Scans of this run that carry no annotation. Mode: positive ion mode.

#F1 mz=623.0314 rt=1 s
289.9443 14
290.9233 8
331.9597 12
353.9557 6
393.9758 17
413.9802 18
415.9749 17
455.9877 14
475.9868 15
477.9872 30
540.0053 76
541.0034 10
558.0132 28
559.0168 7
623.0302 100

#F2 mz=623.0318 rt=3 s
331.9558 19
393.9679 14
415.9669 18
455.9909 24
457.9787 11
475.9985 21
477.9825 28
540.0074 100
541.0102 16
558.0147 42
623.0266 93

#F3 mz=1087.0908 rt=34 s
166.0880 11
922.0091 100
923.0117 19

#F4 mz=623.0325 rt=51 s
112.0512 10
147.0761 13
290.9262 11
353.9520 10
413.9761 14
415.9718 10
477.9909 34
540.0015 75
541.0093 11
558.0173 23
623.0309 100

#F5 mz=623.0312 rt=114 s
138.9975 7
274.9251 7
312.8352 6
329.9576 11
331.9547 12
351.9544 8
392.0409 6
393.9689 14
413.9754 13
415.9709 13
455.9895 23
475.9962 24
477.9904 36
540.0062 100
541.0064 10
558.0135 39
559.0157 9
623.0354 76

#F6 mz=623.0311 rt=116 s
274.9364 7
291.9384 12
351.9557 8
354.9370 9
359.1229 7
371.9649 10
393.9771 18
413.9746 20
415.9680 20
455.9876 19
475.9913 26
477.9925 22
495.9998 7
540.0052 100
541.0074 12
558.0124 23
561.0032 6
623.0308 92

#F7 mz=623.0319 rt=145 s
269.9391 14
331.9524 12
351.9539 7
353.9583 8
353.9850 7
393.9722 10
395.9830 6
413.9811 21
415.9748 18
455.9815 16
456.9842 7
457.9847 11
475.9964 10
477.9918 24
540.0067 85
541.0052 11
558.0112 32
623.0319 100

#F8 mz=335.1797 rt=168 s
84.0821 19
102.0528 14
110.0711 21
120.0666 14
129.1015 24
180.0772 14
188.0690 13
191.0798 15
197.1240 19
201.1223 13
209.1017 22
221.1438 16
235.1191 17
240.1361 14
263.1154 26
265.1318 14
281.1281 100
282.1255 21

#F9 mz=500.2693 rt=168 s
129.1020 27
172.1064 11
187.0668 12
187.1059 17
189.1216 27
222.1178 13
223.1147 11
229.1530 17
240.1358 44
243.1323 22
351.1686 13
369.1747 45
370.1729 14
387.1845 11
455.2617 11
497.7675 10
498.2921 17
500.2707 100

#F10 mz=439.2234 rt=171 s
110.0723 28
129.1054 17
141.0988 17
143.1146 15
171.1127 13
199.1065 14
212.1069 17
215.1388 100
216.1487 14
228.0934 16
239.1102 18
240.1359 13
354.1694 71
354.6806 28
356.1444 15
396.1498 37
424.1407 17
437.2026 19

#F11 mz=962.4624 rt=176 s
168.0643 4
187.1025 4
203.1004 10
204.1014 4
228.1167 7
575.2941 4
655.3151 5
664.8307 4
779.2725 4
789.2161 4
861.4110 6
892.9593 4
901.0494 4
906.2999 4
955.7711 5
958.8281 4
960.4453 4
962.4714 100

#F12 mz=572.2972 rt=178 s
129.1028 36
187.1091 23
189.0879 22
203.0988 27
213.0877 20
217.1221 26
229.1128 18
229.1561 100
230.1122 23
231.0950 24
243.1321 22
291.1439 45
292.1449 32
357.1752 19
464.7162 33
507.2629 17
507.7675 22
540.2574 18

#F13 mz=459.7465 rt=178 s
84.0835 22
129.1040 44
130.0846 44
136.0766 49
173.0924 21
175.1102 25
185.0914 23
201.1259 53
202.0806 27
203.1004 32
215.1372 100
216.1365 27
228.1302 22
229.1540 26
230.0786 35
231.1683 21
244.1639 21
251.1040 47

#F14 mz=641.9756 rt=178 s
101.0694 10
203.1042 100
204.1012 10
229.1533 24
259.0893 8
343.1910 8
401.1642 12
440.1976 9
477.7739 9
525.5843 10
610.2864 8
633.3382 8
633.8219 8
638.3654 8
639.2695 13
639.3308 8
639.3712 10
640.2437 12

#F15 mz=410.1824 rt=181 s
110.0733 16
129.1029 45
136.0751 13
138.0911 8
141.1033 8
156.1034 9
165.0541 9
175.1214 10
181.0611 15
182.0768 10
183.1104 10
201.1228 100
229.1190 10
229.1515 13
240.1320 18
251.1040 13
357.2476 11
386.1797 8

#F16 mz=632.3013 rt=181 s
203.1024 100
215.1382 37
243.1273 12
266.1118 17
331.1596 10
335.1660 14
363.1683 30
372.1719 11
431.1375 10
448.2594 15
476.2449 13
477.2549 12
522.2407 11
533.2751 11
565.7443 12
595.2877 11
613.3046 11
630.3676 30

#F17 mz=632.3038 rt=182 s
172.0587 14
203.1030 100
215.1411 28
241.0813 19
243.1347 24
266.1153 37
363.1619 16
367.1927 14
430.1508 26
448.2572 13
476.2501 33
477.2486 11
533.2700 16
546.2969 11
568.2455 12
630.3143 16
630.3665 22
632.3109 16

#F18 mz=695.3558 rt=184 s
215.1364 19
243.1369 15
261.1180 10
372.1638 11
481.2435 22
483.7808 14
526.2258 10
564.2678 11
583.3414 10
588.2892 21
633.2886 13
661.3885 10
692.3250 16
692.3813 14
693.3076 11
693.3656 23
693.8466 12
695.3594 100

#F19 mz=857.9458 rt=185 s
204.1250 4
451.2047 4
466.2238 4
487.2311 3
489.2492 4
543.2901 4
617.3523 4
740.8499 4
770.1713 4
776.2787 5
808.3715 4
813.7753 4
854.3715 5
855.3683 8
855.4059 6
856.3042 4
856.3624 8
857.9440 100

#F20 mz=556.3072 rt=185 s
110.0715 16
129.1033 29
132.0998 12
136.0748 24
157.1093 13
166.0854 14
181.0927 14
197.1254 18
201.1237 33
213.0838 21
214.1176 45
215.1355 12
229.1498 13
230.1136 100
242.1489 16
244.1239 16
270.1429 18
279.1299 15

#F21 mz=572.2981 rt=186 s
129.1018 18
203.1016 47
216.1337 18
229.1535 34
231.0956 31
291.1441 100
292.1467 36
313.1848 24
337.6881 15
416.1953 38
442.2266 41
455.7144 23
456.2104 22
464.7188 37
465.2186 24
490.2961 16
507.2645 32
543.2781 19

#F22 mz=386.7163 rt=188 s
86.0975 19
110.0744 26
129.1051 35
130.0870 25
136.0732 57
147.1136 21
156.1072 14
173.1275 100
189.0863 12
195.1122 21
201.1225 34
215.1568 13
229.1520 16
249.1584 21
251.0982 38
263.1409 15
278.1542 11
310.1788 28

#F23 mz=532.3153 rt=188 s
86.0958 33
120.0795 44
129.1028 43
136.0749 34
155.0804 26
201.1234 24
215.1402 23
235.1104 53
239.1080 21
254.1629 29
273.1322 39
283.1248 35
300.1574 24
302.1334 41
456.2934 55
514.2795 21
530.2726 59
532.3117 100

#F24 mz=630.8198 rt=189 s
129.1009 10
136.0740 7
187.1074 8
203.0999 19
203.1358 7
215.1386 100
216.1416 15
217.0809 7
229.1533 8
259.0947 10
286.1781 6
335.1343 9
371.1961 9
372.1669 6
430.1424 27
543.2258 7
627.3342 6
630.8189 14

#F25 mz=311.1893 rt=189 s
86.0974 19
110.0713 100
118.0836 9
120.0787 29
129.1015 34
130.1069 14
141.1014 10
157.1316 16
162.1043 14
166.0625 28
181.1074 10
207.1217 54
209.1030 35
217.1039 15
235.0835 10
235.1173 66
236.1208 28
304.1720 9

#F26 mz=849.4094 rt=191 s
204.0862 7
215.1409 3
320.1711 6
348.1641 11
366.1430 3
372.1760 2
502.2446 11
535.2417 3
560.2363 4
561.2531 3
578.2617 3
621.2830 3
626.7380 2
644.2789 3
661.2904 5
807.9866 9
831.3870 3
849.4077 100

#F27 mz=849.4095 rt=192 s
129.0988 2
187.1117 2
204.0859 4
314.1349 3
320.1687 2
348.1648 15
349.1669 3
366.1344 3
502.2469 14
560.2371 9
639.2968 4
661.3002 4
718.3184 3
793.0231 2
808.0049 5
831.4061 6
847.3893 3
849.4042 100

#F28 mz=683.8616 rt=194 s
129.1017 5
201.1257 4
229.1525 7
233.1484 4
369.1784 5
466.1962 4
483.2208 9
567.7844 5
571.3151 4
674.3753 8
675.3698 8
676.3507 4
679.3016 4
680.3075 4
681.3057 3
681.8016 4
682.3461 5
683.8610 100

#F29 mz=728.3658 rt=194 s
204.0859 7
229.1543 7
230.1146 7
436.2653 7
440.2505 6
444.2267 5
500.2100 6
501.2259 7
552.7964 11
645.8284 12
646.3282 6
669.2870 5
709.3134 6
719.8693 6
725.3143 11
725.3751 9
726.3242 12
728.3612 100

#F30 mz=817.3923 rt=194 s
227.0981 22
244.1664 16
284.1230 27
302.1338 20
314.1292 19
383.1876 15
384.2207 13
385.1749 12
399.1832 16
401.1969 28
403.1797 100
404.1848 29
405.1888 13
453.2198 13
494.2589 11
529.2564 12
664.3034 12
773.3695 12

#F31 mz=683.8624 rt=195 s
166.0844 4
185.0928 4
198.1331 4
201.1240 5
229.1538 15
259.1051 4
369.1748 5
383.2316 4
421.1733 7
472.2491 5
483.2298 5
497.2276 4
560.2596 4
674.3727 16
675.3696 6
676.3484 4
681.3470 5
683.8589 100

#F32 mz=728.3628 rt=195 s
86.0953 12
120.0792 14
204.0878 15
229.1206 19
244.0820 16
436.2665 14
577.2515 13
597.2411 15
646.3211 20
646.8284 15
713.3572 13
725.2930 30
725.3611 34
726.3455 19
726.3674 21
726.7862 13
726.8393 20
728.3604 100

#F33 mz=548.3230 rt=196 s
86.0974 29
120.0791 20
129.1042 29
132.1002 21
199.1815 100
201.1242 37
203.1023 29
215.1417 32
227.1739 60
229.1178 16
231.0997 57
244.1632 25
263.1363 26
302.1376 28
325.1849 29
358.2120 26
396.2263 19
539.3168 20

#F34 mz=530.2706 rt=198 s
86.0960 19
110.0716 23
116.0720 42
120.0796 43
129.1002 27
130.0657 16
159.0903 17
170.0615 23
183.1083 16
187.1064 17
187.1432 20
209.0906 16
240.1420 42
251.1142 24
268.1401 85
273.1340 20
433.2166 22
530.2681 100

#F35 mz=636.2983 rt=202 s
129.1028 27
199.1062 16
201.1207 100
215.1366 21
217.0821 14
226.0824 14
228.0998 13
229.1171 26
229.1590 22
230.1128 17
233.1306 14
242.1536 13
243.1299 14
244.1404 14
263.1030 23
331.1780 13
389.1329 13
390.1724 17

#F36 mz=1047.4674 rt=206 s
168.0602 6
270.0948 4
274.0881 7
358.1616 4
550.2973 4
600.2865 4
657.2393 5
717.3077 6
757.2968 4
787.3165 4
801.3530 6
813.9016 4
818.4064 5
929.4213 8
1044.5317 5
1044.5813 4
1045.4724 4
1047.4713 100

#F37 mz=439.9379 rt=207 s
86.0952 19
110.0732 11
120.0823 23
129.1013 26
136.0771 12
169.1373 8
173.1312 14
183.1512 15
201.1230 27
211.1457 20
215.1384 100
216.1439 9
226.1177 11
229.1541 32
242.1487 9
270.1859 13
355.2811 11
383.2748 18

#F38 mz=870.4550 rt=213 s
213.0870 11
287.1329 8
398.1671 31
399.1723 8
469.2370 7
497.2343 17
498.2341 6
611.3076 6
622.2885 14
628.3273 100
629.3290 33
640.2971 25
641.2933 8
721.3589 16
722.3541 7
739.3614 21
740.3606 12
870.4556 66

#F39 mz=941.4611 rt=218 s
211.1428 25
292.1053 10
332.1242 12
374.2058 25
383.2722 10
411.2614 14
414.2021 9
503.2496 21
531.2176 14
556.3179 14
560.2657 10
574.3249 11
696.3491 9
703.3657 9
741.3376 100
742.3479 44
743.3423 10
941.4606 60

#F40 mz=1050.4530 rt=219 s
140.9029 10
159.0919 8
198.1264 8
204.0882 15
332.1818 11
334.1459 8
511.2713 8
537.2791 8
563.3316 8
607.2469 14
643.7730 8
687.2983 8
696.3435 8
863.3705 7
930.3373 8
1047.4862 8
1047.9399 8
1050.4639 100

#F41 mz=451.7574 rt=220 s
120.0813 44
173.1286 100
184.0728 32
197.1273 32
201.1219 47
202.0828 50
229.1521 41
230.0756 66
237.1304 23
254.1593 25
269.1254 28
281.1228 21
288.2009 18
302.1711 23
343.1638 30
351.7011 23
401.2300 21
417.2552 36

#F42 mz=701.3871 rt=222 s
104.0526 11
173.1300 10
263.1375 14
300.1705 11
401.2012 13
431.2480 12
457.2486 10
467.2628 12
470.2625 15
513.2711 18
514.2609 11
567.2950 13
570.2891 11
665.0544 11
696.0377 12
698.2978 14
699.3705 16
701.3793 100

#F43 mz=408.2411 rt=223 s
86.0986 40
102.0571 30
118.0844 26
120.0801 24
237.1306 37
244.1699 21
254.1595 100
263.1371 34
279.1679 22
287.1460 21
293.1646 31
306.1882 31
351.7001 53
367.2445 26
368.2470 33
373.2294 46
384.2054 23
401.2290 74

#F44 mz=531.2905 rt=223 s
120.0821 17
143.1183 4
201.1256 5
215.1382 96
216.1425 11
217.0855 4
217.1346 4
229.1209 4
276.0410 100
277.0442 22
278.0363 10
294.0522 4
300.1558 5
350.6891 7
362.2039 15
408.2459 4
424.2255 4
531.2844 5

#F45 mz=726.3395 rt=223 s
129.1033 22
187.1048 4
213.1625 5
229.1563 11
244.1344 5
356.2085 7
481.7953 5
542.2369 4
583.2994 5
596.7212 4
597.2281 6
604.2926 4
658.2806 6
723.2980 4
723.3467 6
723.8828 4
724.3538 6
726.3354 100

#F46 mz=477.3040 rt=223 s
86.0978 11
120.0806 9
155.0817 7
199.1803 100
200.1821 26
215.1396 28
218.1492 12
227.1745 72
284.1233 28
300.1535 11
307.6786 8
308.1875 8
331.2321 11
361.1917 7
369.2108 15
397.2039 39
440.2502 13
468.2466 13

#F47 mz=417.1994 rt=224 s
110.0720 48
120.0792 58
136.0756 18
170.0586 24
177.1004 15
234.1329 27
252.1425 60
263.1413 100
264.1395 19
278.1243 50
284.1885 18
295.1550 31
335.1800 16
381.1920 30
389.1536 51
406.1712 41
407.1622 36
408.1657 17

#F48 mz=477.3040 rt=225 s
86.0953 19
120.0821 22
129.0991 12
147.1124 14
157.1345 12
199.1790 100
200.1805 18
201.1232 10
215.1382 15
217.1422 10
227.1748 84
228.1779 15
284.1250 36
397.2071 27
424.6994 8
440.2525 10
468.2424 14
469.2412 11

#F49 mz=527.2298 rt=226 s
104.0522 6
120.0798 9
129.0983 4
157.1356 15
185.1284 13
221.0925 7
229.1195 4
229.1568 6
235.1093 7
258.1076 16
263.0994 6
276.0403 100
277.0478 8
300.1553 10
313.1518 4
405.1779 4
417.1788 4
419.2264 7

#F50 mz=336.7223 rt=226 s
86.0988 13
124.0886 12
132.1008 14
141.0645 12
169.1087 22
170.1094 15
197.0983 11
214.1349 22
222.0233 14
231.1512 16
253.1724 11
270.1907 11
282.1904 18
299.2170 100
300.2213 32
326.2426 12
327.2128 38
328.2142 20

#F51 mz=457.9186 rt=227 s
86.0970 35
129.1035 34
132.1037 21
166.0852 26
186.1214 26
187.1406 26
199.1798 95
201.1212 24
215.1376 48
226.1215 24
227.1739 47
229.1174 19
229.1542 23
233.1473 100
303.1946 26
328.2246 88
386.2495 20
441.3030 25

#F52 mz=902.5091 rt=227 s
120.0866 12
204.0869 9
229.1578 10
246.1844 10
417.1967 9
473.1907 10
529.2988 9
663.8132 9
769.6263 10
796.4175 10
830.3452 9
843.6286 13
851.3799 11
861.3851 24
883.5205 10
899.4907 21
899.5461 12
902.5034 100

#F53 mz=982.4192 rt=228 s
301.1523 12
392.1443 12
407.1584 23
495.2245 12
536.2039 11
542.2899 30
576.2579 16
591.2369 14
683.2672 14
704.3195 36
705.3246 34
833.3643 48
834.3698 20
860.8769 14
861.3812 15
861.6254 23
965.4088 12
982.4164 100

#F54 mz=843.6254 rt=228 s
415.2322 1
457.2365 1
470.1919 1
486.2173 1
533.5950 1
643.2581 2
670.1896 1
804.7534 1
813.3817 2
827.3636 2
838.8644 2
839.3985 3
840.4733 1
840.5450 1
841.3953 2
841.4838 1
841.6772 1
843.6252 100

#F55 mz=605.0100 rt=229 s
86.0957 9
129.1048 14
173.1291 9
186.1255 9
187.1430 12
201.1223 11
215.1391 13
229.1183 9
229.1529 16
244.0919 10
502.2503 11
528.3046 9
556.7895 10
565.9915 8
602.3175 10
602.8033 21
603.3062 21
605.0106 100

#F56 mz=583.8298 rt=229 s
189.1231 93
200.1029 74
212.1032 36
215.1375 33
229.1520 100
263.1390 36
299.1714 56
325.1528 34
325.1859 56
385.2172 45
413.2123 45
453.2458 40
454.2583 29
507.2516 29
525.2914 41
526.2965 87
581.3307 46
581.9976 30

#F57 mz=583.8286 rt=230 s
129.1017 26
159.0916 19
189.1235 26
200.1048 38
212.1017 25
229.1543 100
230.1569 25
263.1408 28
324.1473 32
325.1466 19
325.1850 25
411.7449 18
413.2151 31
453.2433 32
526.2985 56
581.3253 27
581.6610 19
582.0001 26

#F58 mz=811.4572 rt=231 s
120.0839 17
155.0806 30
229.1566 13
252.1316 11
294.1771 9
321.1528 9
323.2069 24
351.1985 23
438.2340 14
491.2247 9
549.2685 11
567.2729 11
568.2768 13
652.3668 11
657.3860 9
680.3572 46
793.4376 13
811.4577 100

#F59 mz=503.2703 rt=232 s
120.0842 27
136.0760 41
147.1109 25
159.0872 24
169.0976 38
201.1237 93
202.1263 27
214.1176 63
229.1230 37
229.1544 27
230.1145 25
278.1512 40
312.1228 26
329.1456 100
397.2095 68
417.2409 23
451.2353 29
503.2670 38

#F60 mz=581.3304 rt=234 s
86.0969 15
129.1028 39
132.0989 13
186.1224 11
226.1184 28
233.1491 19
243.1397 9
386.1786 11
398.2734 16
496.3570 11
537.6322 9
547.7797 12
548.2758 14
556.7875 20
557.2873 11
575.6578 9
579.7508 15
581.3318 100

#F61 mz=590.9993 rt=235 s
86.1005 15
120.0810 55
129.0989 14
215.1386 14
226.1172 13
229.1176 12
229.1554 18
233.1632 76
234.1695 17
243.1345 21
261.1563 25
344.1549 14
545.3308 16
573.3411 30
585.3181 13
588.3242 33
588.8267 13
590.9990 100

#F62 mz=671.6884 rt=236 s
120.0813 8
136.0775 4
212.1384 4
263.1387 100
264.1421 14
300.1188 4
318.1288 7
319.1311 4
323.1732 8
431.2128 16
452.9034 3
457.2628 7
508.2647 3
516.3071 4
526.2839 4
544.2994 18
568.2745 5
585.3029 9

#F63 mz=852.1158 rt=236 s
123.0588 56
136.0728 92
205.1167 54
229.1536 84
391.3699 67
581.3225 60
587.2812 63
612.2883 55
654.4150 63
671.7988 54
804.3660 57
808.0005 100
833.8911 70
842.1414 59
849.0650 58
849.3353 67
849.7427 64
850.4510 89

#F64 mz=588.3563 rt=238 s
120.0795 14
159.0861 7
199.1793 23
200.1844 6
203.1027 41
219.1510 12
227.1726 23
229.1177 6
231.0969 100
232.0970 6
243.1342 7
245.1846 13
280.1327 6
344.1815 45
345.1809 6
357.1758 5
457.2687 7
458.2554 5

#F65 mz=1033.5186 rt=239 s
193.1041 9
229.1568 10
245.1441 11
358.1181 9
374.1614 9
398.1676 12
461.1799 9
499.2574 10
628.3246 56
629.3277 18
630.3428 10
741.4171 16
803.3459 16
902.4316 21
978.5862 11
1030.5450 11
1030.8673 11
1033.5188 100

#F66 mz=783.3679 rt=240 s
136.0744 13
183.1478 73
211.1457 37
229.1540 24
231.0938 12
259.1103 12
369.1398 100
370.1411 17
406.1794 13
415.2364 94
416.2372 18
421.1794 17
438.1901 13
466.1874 28
467.1894 12
551.2850 31
579.2814 15
580.2828 12

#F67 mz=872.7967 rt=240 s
279.1322 100
280.1378 22
458.2449 13
459.2400 14
464.2121 23
594.6378 11
659.0261 13
674.3629 25
738.3441 10
836.4404 17
852.4395 11
862.3882 11
867.6015 11
869.1251 11
869.3547 13
869.6138 19
870.6208 14
870.8638 11

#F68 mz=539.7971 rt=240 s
118.0882 13
120.0807 20
173.1297 14
189.1213 30
212.0989 33
242.1490 10
263.1411 38
264.1418 14
297.1529 100
298.1571 15
325.1505 59
325.1857 42
326.1508 12
342.2097 13
425.2421 15
438.2322 17
453.2411 34
524.2776 20

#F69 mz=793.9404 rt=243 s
215.1355 7
229.1519 29
230.1613 13
233.1570 6
289.1925 8
505.2280 7
531.2371 6
559.2352 8
645.2798 9
646.3306 6
662.3058 9
677.8779 8
699.2537 6
716.9036 6
790.4293 9
790.8311 6
792.3646 8
793.9395 100

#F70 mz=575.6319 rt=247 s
120.0814 90
129.1038 19
145.0974 19
166.0852 16
215.1342 19
217.1261 15
219.1484 100
220.1503 16
245.1296 32
247.1467 44
256.1110 19
273.1355 67
301.1282 31
316.1273 16
329.1444 20
564.2849 19
568.7953 25
575.6280 44

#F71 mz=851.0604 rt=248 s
132.1030 33
216.0987 39
227.1020 54
245.1885 92
340.1868 63
471.2838 89
473.2871 47
629.4293 20
725.6451 19
770.0004 19
782.0765 24
807.3555 38
808.0109 69
847.8740 23
848.3950 33
848.4547 35
849.4505 21
851.0545 100

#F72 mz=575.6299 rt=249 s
120.0799 52
120.0988 12
136.0740 31
215.1409 25
217.1400 22
219.1480 100
247.1412 28
265.1501 16
266.1188 14
268.1102 16
273.1352 16
357.1706 14
362.2050 30
447.2058 16
498.2606 14
564.3126 23
573.2599 16
573.9654 13

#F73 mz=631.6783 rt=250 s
136.0728 14
147.1179 15
187.1517 14
215.1404 11
263.0897 10
278.1559 24
369.2789 9
429.2297 9
473.2052 10
500.2930 10
505.1704 9
559.2856 10
562.2374 13
572.7366 12
603.6945 15
612.9146 10
625.6746 14
631.6721 100

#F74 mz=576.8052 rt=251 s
120.0801 49
121.0833 6
201.1243 6
202.0866 5
219.1493 100
220.1520 12
230.0752 6
247.1429 31
362.2023 10
417.2525 5
419.2504 5
451.2239 5
476.2180 11
490.2262 5
511.2635 5
564.3134 48
565.3115 12
576.8015 18

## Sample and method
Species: Homo sapiens
Instrument: maXis
Study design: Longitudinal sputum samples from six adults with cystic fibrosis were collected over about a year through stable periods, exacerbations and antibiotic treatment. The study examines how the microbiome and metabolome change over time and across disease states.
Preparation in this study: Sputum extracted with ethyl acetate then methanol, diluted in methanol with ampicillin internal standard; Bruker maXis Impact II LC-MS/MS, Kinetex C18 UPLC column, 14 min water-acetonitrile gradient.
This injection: extract: ethyl acetate and methanol; material: sputum; clinical group: cystic fibrosis; method: Bruker maXis Impact II, C18 reversed-phase LC-MS/MS
Title: Longitudinal CF Sputum Samples
